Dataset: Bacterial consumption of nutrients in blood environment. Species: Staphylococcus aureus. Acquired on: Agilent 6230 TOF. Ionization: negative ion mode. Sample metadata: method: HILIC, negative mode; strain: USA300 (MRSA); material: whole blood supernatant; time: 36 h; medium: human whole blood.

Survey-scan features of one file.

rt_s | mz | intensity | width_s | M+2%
271 | 336.923 | 5.6e4 | 45 | -
272 | 292.924 | 1.9e5 | 32 | -
272 | 98.971 | 1.3e5 | 62 | -
273 | 140.985 | 4.9e4 | 89 | -
276 | 191.019 | 2.6e5 | 8 | -
276 | 230.006 | 5.7e4 | 9 | -
277 | 132.030 | 9.8e5 | 9 | 1
277 | 195.025 | 7.6e4 | 6 | -
277 | 263.070 | 6.4e4 | 9 | -
277 | 287.049 | 5.9e4 | 6 | -
277 | 200.028 | 5.2e4 | 16 | -
278 | 292.931 | 2.1e5 | 6 | -
279 | 210.968 | 1.2e6 | 51 | -
279 | 217.008 | 5.3e4 | 7 | -
279 | 372.903 | 4.3e4 | 57 | -
280 | 328.116 | 1.1e5 | 5 | -
280 | 355.135 | 1.0e5 | 5 | -
280 | 370.911 | 6.5e4 | 28 | -
280 | 228.984 | 6.1e4 | 610 | -
281 | 272.950 | 3.0e5 | 30 | -
281 | 290.938 | 2.8e5 | 28 | -
281 | 288.945 | 9.7e4 | 7 | -
281 | 352.920 | 8.6e4 | 28 | -
281 | 134.865 | 6.4e4 | 8 | -
281 | 132.867 | 6.2e4 | 114 | -
281 | 146.044 | 5.9e4 | 5 | -
281 | 251.029 | 5.3e4 | 16 | -
282 | 170.023 | 2.2e5 | 7 | -
282 | 197.041 | 2.0e5 | 6 | -
282 | 270.954 | 6.5e4 | 5 | -
283 | 573.319 | 1.4e5 | 10 | 11
283 | 197.962 | 1.1e5 | 6 | -
283 | 172.020 | 6.8e4 | 7 | -
283 | 254.960 | 5.6e4 | 6 | -
283 | 159.075 | 5.6e4 | 6 | -
283 | 204.965 | 5.2e4 | 6 | -
283 | 173.091 | 4.2e4 | 6 | -
284 | 226.044 | 7.1e4 | 7 | -
284 | 294.130 | 5.0e4 | 6 | -
284 | 206.959 | 4.4e4 | 9 | -
284 | 237.086 | 4.1e4 | 8 | -
285 | 248.039 | 4.5e6 | 9 | 1
285 | 129.974 | 6.7e4 | 10 | -
287 | 134.046 | 9.9e5 | 12 | -
287 | 180.051 | 7.3e5 | 11 | -
287 | 119.035 | 1.1e5 | 17 | -
288 | 181.052 | 7.2e4 | 12 | -
307 | 316.946 | 1.2e5 | 115 | -
308 | 928.833 | 5.9e4 | 84 | -
309 | 656.884 | 1.3e5 | 93 | 6
310 | 588.896 | 1.6e5 | 95 | -
310 | 520.909 | 1.5e5 | 105 | -
310 | 452.921 | 1.2e5 | 102 | -
310 | 724.871 | 1.2e5 | 90 | -
310 | 792.858 | 1.0e5 | 89 | -
310 | 860.846 | 7.1e4 | 87 | -
310 | 996.820 | 5.5e4 | 82 | -
310 | 1132.796 | 4.0e4 | 79 | -
313 | 1064.808 | 4.5e4 | 80 | -
345 | 180.971 | 2.9e5 | 152 | -
348 | 723.501 | 1.6e5 | 16 | 13
348 | 713.472 | 5.4e4 | 16 | 46
349 | 791.488 | 6.4e4 | 18 | 15
357 | 384.934 | 1.6e5 | 122 | -
376 | 813.469 | 4.1e4 | 69 | 21
390 | 672.858 | 4.7e4 | 35 | -
391 | 536.883 | 4.8e4 | 48 | -
396 | 604.870 | 5.0e4 | 40 | -
397 | 468.895 | 4.5e4 | 51 | -
416 | 400.908 | 4.8e4 | 57 | -
441 | 248.038 | 1.0e5 | 12 | -
442 | 134.046 | 1.3e5 | 11 | -
442 | 180.051 | 8.3e4 | 10 | -
448 | 128.958 | 2.2e5 | 106 | -
450 | 280.907 | 4.3e4 | 91 | -
451 | 723.501 | 6.2e4 | 15 | 15
467 | 348.894 | 4.4e4 | 132 | -
484 | 949.670 | 1.0e5 | 17 | 21
525 | 332.920 | 4.8e4 | 201 | -
551 | 239.015 | 4.9e4 | 14 | -
552 | 347.096 | 3.3e5 | 34 | 2
554 | 233.098 | 6.0e4 | 42 | -
560 | 279.108 | 1.3e5 | 38 | -
590 | 330.077 | 1.3e5 | 41 | -
593 | 262.089 | 9.5e4 | 38 | -
598 | 196.946 | 1.5e5 | 136 | -
598 | 460.329 | 6.7e4 | 101 | -
609 | 459.326 | 1.9e5 | 103 | -
609 | 506.334 | 6.1e4 | 168 | -
615 | 144.976 | 2.7e5 | 158 | -
615 | 505.331 | 1.7e5 | 158 | -
615 | 573.318 | 1.1e5 | 115 | -
615 | 699.476 | 9.0e4 | 350 | -
619 | 745.482 | 5.9e4 | 43 | 20
619 | 700.480 | 4.9e4 | 83 | -
624 | 98.971 | 8.0e4 | 163 | -
625 | 813.469 | 5.4e4 | 37 | -
626 | 100.967 | 5.1e4 | 137 | -
642 | 264.934 | 1.4e5 | 181 | -
657 | 342.164 | 1.0e6 | 13 | 2
657 | 274.176 | 3.0e5 | 13 | 2
657 | 264.147 | 1.3e5 | 13 | 35
657 | 291.166 | 1.3e5 | 13 | 3
661 | 279.107 | 5.4e4 | 30 | -
662 | 347.096 | 1.7e5 | 30 | 3
665 | 647.266 | 1.0e5 | 8 | 39
665 | 657.295 | 5.0e4 | 8 | -
668 | 218.937 | 5.4e4 | 28 | -
670 | 718.303 | 1.3e5 | 7 | 36
670 | 728.332 | 4.1e4 | 7 | -
678 | 154.061 | 6.8e4 | 8 | -
678 | 222.048 | 4.5e4 | 8 | -
685 | 180.972 | 6.2e5 | 104 | -
685 | 129.975 | 1.8e5 | 88 | -
685 | 330.077 | 1.2e5 | 25 | -
687 | 216.933 | 6.9e4 | 54 | -
688 | 126.986 | 9.4e4 | 144 | -
688 | 102.956 | 7.1e4 | 79 | -
688 | 218.941 | 4.7e4 | 16 | -
689 | 218.939 | 5.4e4 | 7 | -
693 | 316.945 | 6.5e4 | 28 | 15
694 | 248.959 | 9.1e5 | 39 | 2
694 | 119.035 | 3.7e5 | 57 | -
694 | 281.072 | 3.1e5 | 6 | -
694 | 212.964 | 1.2e5 | 38 | -
694 | 274.947 | 4.4e4 | 23 | -
695 | 254.960 | 3.1e5 | 17 | 17
695 | 186.972 | 1.5e5 | 26 | -
695 | 204.965 | 1.2e5 | 10 | -
695 | 213.084 | 8.6e4 | 7 | -
695 | 230.074 | 6.9e4 | 6 | -
696 | 140.984 | 1.6e5 | 60 | -
696 | 270.955 | 1.5e5 | 16 | 93
696 | 202.967 | 9.3e4 | 26 | -
697 | 233.028 | 5.7e5 | 44 | -
697 | 215.020 | 5.2e4 | 85 | -
698 | 142.980 | 4.5e5 | 95 | -
699 | 210.968 | 5.4e5 | 10 | -
699 | 342.163 | 1.1e5 | 9 | -
699 | 208.972 | 8.2e4 | 14 | -
699 | 134.865 | 7.1e4 | 25 | -
699 | 132.867 | 6.4e4 | 28 | -
700 | 61.989 | 5.0e5 | 45 | -
700 | 549.079 | 6.4e4 | 93 | 21
700 | 493.017 | 5.3e4 | 75 | -
700 | 190.928 | 4.9e4 | 12 | -
700 | 132.952 | 4.2e4 | 26 | -
701 | 197.962 | 3.4e5 | 37 | 1
701 | 158.979 | 1.3e5 | 20 | -
701 | 146.968 | 9.8e4 | 55 | -
702 | 170.943 | 6.3e4 | 43 | -
703 | 264.147 | 4.3e4 | 11 | 32
713 | 160.841 | 8.2e4 | 19 | -
713 | 170.869 | 7.4e4 | 18 | -
713 | 172.866 | 4.7e4 | 18 | -
714 | 162.838 | 6.7e4 | 20 | -
721 | 266.938 | 8.5e4 | 64 | -
723 | 168.835 | 2.9e5 | 31 | -
723 | 180.861 | 2.2e5 | 19 | 69
723 | 178.863 | 2.0e5 | 19 | -
723 | 982.989 | 1.3e5 | 51 | 5
723 | 136.870 | 8.7e4 | 20 | 59
723 | 134.872 | 8.4e4 | 24 | -
723 | 184.856 | 6.1e4 | 19 | -
723 | 176.826 | 4.3e4 | 29 | -
724 | 170.832 | 4.3e5 | 31 | -
724 | 172.829 | 3.4e5 | 31 | -
727 | 174.827 | 1.6e5 | 31 | -
727 | 288.935 | 5.4e4 | 73 | -
737 | 304.913 | 9.7e4 | 71 | -
740 | 232.950 | 6.4e4 | 53 | -
754 | 174.955 | 3.2e5 | 78 | -
758 | 154.973 | 2.3e5 | 39 | -
760 | 188.960 | 1.0e5 | 35 | -
760 | 240.954 | 5.2e4 | 47 | -
760 | 152.977 | 4.8e4 | 41 | -
761 | 214.960 | 2.3e5 | 32 | -
761 | 274.947 | 9.6e4 | 37 | -
761 | 250.945 | 4.7e4 | 38 | -
765 | 230.955 | 1.8e5 | 71 | -
765 | 264.942 | 1.8e5 | 32 | -
768 | 290.941 | 7.0e4 | 37 | -
775 | 160.841 | 9.2e4 | 17 | -
776 | 298.933 | 8.8e4 | 45 | -
776 | 162.838 | 8.1e4 | 17 | -
776 | 222.949 | 6.9e4 | 41 | -
776 | 308.934 | 4.8e4 | 51 | -
778 | 300.926 | 4.7e4 | 34 | -
779 | 282.936 | 9.8e4 | 78 | -
783 | 155.006 | 4.6e4 | 166 | -
797 | 208.970 | 2.3e5 | 165 | -
876 | 170.943 | 8.2e4 | 207 | -
904 | 197.962 | 2.6e5 | 161 | -
926 | 248.959 | 6.4e5 | 188 | -
948 | 208.961 | 2.2e5 | 8 | -
951 | 208.957 | 2.2e5 | 28 | -
956 | 96.963 | 9.3e4 | 362 | -
